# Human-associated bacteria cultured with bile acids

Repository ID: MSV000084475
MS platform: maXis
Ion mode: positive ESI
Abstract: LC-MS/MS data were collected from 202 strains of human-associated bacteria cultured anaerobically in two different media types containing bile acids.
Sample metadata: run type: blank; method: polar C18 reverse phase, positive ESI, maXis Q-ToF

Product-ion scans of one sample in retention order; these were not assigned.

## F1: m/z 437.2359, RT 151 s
mz,intensity
437.233,100
352.904,12
347.927,8
328.399,16
313.061,9
307.107,14
270.972,9
264.014,13
250.834,11
246.087,11
212.935,10
182.054,9
180.106,9
176.882,9
175.027,9
173.005,11
87.097,12
80.946,11

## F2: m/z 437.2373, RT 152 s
mz,intensity
437.237,100
392.951,6
385.968,7
348.190,7
332.299,6
323.873,6
323.216,7
310.815,6
295.034,6
286.934,10
266.880,7
262.872,7
252.943,6
243.992,7
230.893,7
162.932,6
158.982,6
123.016,6

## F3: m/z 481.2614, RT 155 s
mz,intensity
481.260,100
449.279,8
415.034,9
402.806,10
375.338,8
367.841,11
353.894,8
345.872,8
318.824,8
313.195,8
285.077,9
258.063,8
250.939,8
242.021,10
215.142,12
157.009,14
140.125,11
82.065,9

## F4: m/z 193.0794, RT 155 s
mz,intensity
184.950,12
168.938,8
156.977,11
149.992,10
139.983,13
136.048,10
135.043,100
133.905,10
131.929,7
130.063,11
128.015,12
116.060,12
113.910,11
112.935,20
107.048,80
99.058,11
98.952,9
76.928,8

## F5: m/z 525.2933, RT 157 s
mz,intensity
525.290,100
450.716,13
434.240,11
415.098,11
400.409,14
358.866,14
349.015,11
342.948,11
319.098,13
317.152,14
302.920,15
292.865,17
262.064,12
244.017,16
241.039,11
239.006,13
174.897,12
123.084,14

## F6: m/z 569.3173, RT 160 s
mz,intensity
569.316,100
503.141,13
480.244,10
444.083,12
442.354,12
434.497,13
425.877,10
419.027,12
417.830,11
397.078,9
370.202,14
367.026,15
363.792,12
357.873,12
308.977,11
270.928,11
214.150,10
125.065,13

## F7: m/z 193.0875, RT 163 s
mz,intensity
188.922,12
185.010,8
175.917,12
172.980,11
162.899,7
156.005,10
136.048,8
135.045,87
121.033,12
114.917,10
111.936,9
107.049,100
105.072,10
101.940,10
100.022,7
88.908,21
84.961,22
77.033,7

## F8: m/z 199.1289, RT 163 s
mz,intensity
199.130,7
181.102,6
176.980,15
156.968,8
146.967,14
137.097,8
135.945,7
135.079,9
131.970,9
128.950,17
120.056,7
113.940,12
99.947,7
92.058,9
91.054,100
84.957,10
81.073,8
78.922,9

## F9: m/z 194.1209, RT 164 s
mz,intensity
159.995,12
159.940,6
152.908,8
151.065,6
151.029,6
150.114,7
136.933,7
135.044,100
133.970,7
123.057,6
122.100,8
116.998,5
109.928,6
108.057,6
107.048,59
98.061,8
91.055,6
77.037,7

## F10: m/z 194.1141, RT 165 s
mz,intensity
190.971,13
178.921,9
149.933,11
147.083,13
141.997,9
140.955,12
137.965,12
136.049,21
135.045,95
134.940,9
134.894,8
128.921,8
107.048,100
100.942,8
98.984,17
84.957,9
82.931,10
81.070,11

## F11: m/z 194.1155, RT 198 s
mz,intensity
194.117,15
161.099,7
152.951,9
150.910,6
140.053,11
136.046,11
135.045,100
133.029,6
129.019,6
115.957,6
110.916,9
108.060,10
107.978,7
107.048,93
106.994,7
105.069,6
98.060,8
84.959,7

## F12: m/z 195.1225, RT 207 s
mz,intensity
181.132,7
180.105,7
179.917,7
169.924,6
165.009,8
162.901,6
155.036,10
150.898,5
146.976,10
137.082,4
136.048,10
135.044,80
134.923,8
125.071,7
117.022,11
108.051,9
107.049,100

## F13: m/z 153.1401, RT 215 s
mz,intensity
153.139,100
122.107,12
119.086,13
114.089,6
84.959,10
83.928,7
81.938,8
77.007,9

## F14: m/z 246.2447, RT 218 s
mz,intensity
246.242,100
228.236,12
204.928,9
200.989,12
200.888,11
190.024,11
181.945,9
178.855,10
176.939,12
175.111,11
167.918,11
128.991,9
126.968,10
120.081,11
116.004,10
88.074,17
84.959,8
80.948,9

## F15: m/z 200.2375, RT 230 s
mz,intensity
200.235,100
195.070,11
184.001,13
176.979,32
165.962,11
156.975,14
156.888,13
153.023,10
146.963,11
125.113,13
116.146,15
113.966,14
110.050,10
106.994,12
98.093,11
96.926,12
90.943,10
84.959,23

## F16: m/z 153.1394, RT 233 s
mz,intensity
153.140,100
148.017,10
134.941,13
121.108,13
112.992,6
110.077,8
107.084,10
98.084,24
97.076,9
96.080,11
90.949,9
90.903,13
85.945,8
76.926,13

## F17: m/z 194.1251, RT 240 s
mz,intensity
168.946,5
168.921,9
157.036,8
152.938,9
141.959,8
136.931,14
135.044,100
133.925,7
114.943,6
107.048,27
107.002,5
105.951,6
98.987,7
98.055,6
85.939,6

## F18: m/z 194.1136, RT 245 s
mz,intensity
186.928,7
140.952,7
137.989,10
137.049,14
136.054,10
135.043,71
129.938,9
115.002,7
113.940,9
108.056,16
107.049,100
97.991,8
93.008,9
90.906,7
86.964,7
85.942,9
84.958,20
84.937,10

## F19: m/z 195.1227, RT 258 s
mz,intensity
172.952,6
170.964,10
170.913,8
157.019,7
142.066,7
141.938,7
137.963,7
137.091,7
135.082,12
135.046,85
134.972,5
122.907,10
113.941,9
113.020,9
107.049,100
92.899,5
84.958,17
83.943,7

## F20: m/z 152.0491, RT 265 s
mz,intensity
148.900,20
146.906,20
128.025,51
124.110,35
121.039,15
118.036,26
103.960,37
96.080,100
94.041,22
92.898,30
90.905,56
84.959,46
83.931,24

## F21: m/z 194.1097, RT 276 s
mz,intensity
192.109,5
180.903,5
171.017,7
152.932,4
152.077,4
150.976,5
136.047,5
135.044,100
121.970,4
117.936,4
117.058,4
116.930,4
108.052,3
107.931,5
107.049,56
98.987,7
98.058,3
88.954,4

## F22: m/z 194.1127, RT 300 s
mz,intensity
192.034,7
188.928,12
176.120,6
166.859,6
150.936,5
148.904,7
136.933,11
136.048,15
135.043,79
116.002,6
109.904,8
108.054,5
107.049,100
105.073,6
97.990,5
88.021,6
83.922,5
80.950,6

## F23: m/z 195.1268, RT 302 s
mz,intensity
184.876,7
183.915,7
178.110,9
166.075,10
155.081,10
142.944,7
136.046,15
135.043,100
131.003,6
124.061,11
117.031,6
108.054,8
107.085,6
107.050,66
105.071,8
98.058,7
91.055,10
90.902,6

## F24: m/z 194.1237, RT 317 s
mz,intensity
190.963,8
188.924,11
169.007,7
167.976,10
155.974,7
151.965,8
151.063,6
146.997,9
136.932,9
136.048,13
135.044,100
130.888,11
127.938,8
124.112,7
112.919,8
107.048,35
102.947,8
85.960,7

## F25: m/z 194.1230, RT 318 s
mz,intensity
188.921,6
180.910,6
177.911,6
154.019,6
152.953,7
138.929,5
136.049,5
135.045,100
117.001,5
114.919,7
108.053,16
107.047,84
105.061,5
102.948,6
100.937,6
96.934,6
88.956,5
79.054,5

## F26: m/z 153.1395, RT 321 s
mz,intensity
153.140,100
133.954,7
125.960,5
125.108,10
116.935,10
111.087,15
99.009,10
97.084,9
92.899,7
90.946,10
90.906,16
84.960,19
77.036,9

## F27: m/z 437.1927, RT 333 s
mz,intensity
437.197,100
435.301,8
429.493,10
363.093,9
326.808,7
325.906,9
299.085,7
283.879,8
266.026,7
254.070,8
246.879,13
242.843,9
234.902,13
232.947,7
222.887,7
107.951,7
99.983,10
88.956,11

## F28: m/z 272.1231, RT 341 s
mz,intensity
270.315,100
212.988,9
202.072,6
193.052,8
186.224,19
184.206,7
174.990,6
163.006,5
158.966,7
141.024,10
140.918,6
134.019,7
109.066,5
103.130,7
102.132,6
98.988,7
96.942,9
88.077,5

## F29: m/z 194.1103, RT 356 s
mz,intensity
192.097,7
183.917,7
180.920,5
175.010,5
171.927,7
148.115,7
143.071,7
142.011,5
141.935,6
140.915,6
136.052,12
135.109,6
135.044,100
121.934,6
118.942,11
107.049,53
90.902,6
84.959,6

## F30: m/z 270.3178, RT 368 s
mz,intensity
270.316,100
250.084,9
229.114,7
214.911,8
213.127,8
193.897,12
186.224,13
171.017,8
160.965,8
136.907,9
128.140,7
125.032,8
118.922,7
113.957,10
112.989,8
107.082,12
102.128,7
85.102,7
